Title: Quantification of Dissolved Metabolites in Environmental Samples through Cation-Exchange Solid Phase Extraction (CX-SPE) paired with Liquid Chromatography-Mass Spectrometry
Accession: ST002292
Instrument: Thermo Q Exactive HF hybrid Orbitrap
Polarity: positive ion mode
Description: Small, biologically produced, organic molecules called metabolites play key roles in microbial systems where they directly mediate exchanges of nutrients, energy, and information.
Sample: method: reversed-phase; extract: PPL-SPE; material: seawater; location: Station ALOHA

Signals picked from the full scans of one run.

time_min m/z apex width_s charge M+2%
13.63 102.092 1.6e5 12 - -
13.63 91.030 1.4e5 5 - -
13.67 702.214 2.2e5 2 1 37
13.73 368.154 1.1e5 3 - -
13.75 124.041 6.7e4 5 - -
13.79 91.030 1.5e5 14 - -
13.83 102.092 1.7e5 24 - -
13.84 104.037 6.4e4 227 - -
13.85 111.522 6.2e4 6 - -
13.87 188.564 2.1e5 8 - -
13.88 553.390 1.2e5 3 1 -
13.88 576.466 7.5e4 3 1 -
13.94 91.030 1.3e5 1 - -
13.97 91.030 1.4e5 3 - -
13.98 368.389 1.2e5 4 1 -
14.01 209.077 6.8e4 9 - -
14.04 670.469 9.4e4 3 1 -
14.05 509.505 7.0e4 3 1 -
14.06 156.991 1.2e5 355 - -
14.10 91.030 1.4e5 7 - -
14.13 776.233 1.6e5 2 1 44
14.13 105.045 1.1e5 307 - -
14.13 124.041 6.0e4 6 - -
14.15 484.473 1.4e5 5 1 -
14.16 564.430 1.0e5 3 1 -
14.19 188.564 1.8e5 8 - -
14.19 91.030 1.5e5 8 - -
14.28 91.030 1.3e5 3 - -
14.28 141.983 6.7e4 211 - -
14.31 216.940 1.2e5 304 - -
14.32 188.564 1.6e5 5 - -
14.32 411.363 7.5e4 3 - -
14.38 91.030 1.3e5 3 - -
14.38 698.500 7.4e4 3 1 -
14.40 91.030 1.3e5 1 - -
14.41 181.015 1.3e5 136 - -
14.42 582.594 1.7e5 4 1 -
14.43 559.518 2.5e5 4 1 -
14.46 188.564 2.0e5 8 - -
14.47 209.077 9.4e4 17 - -
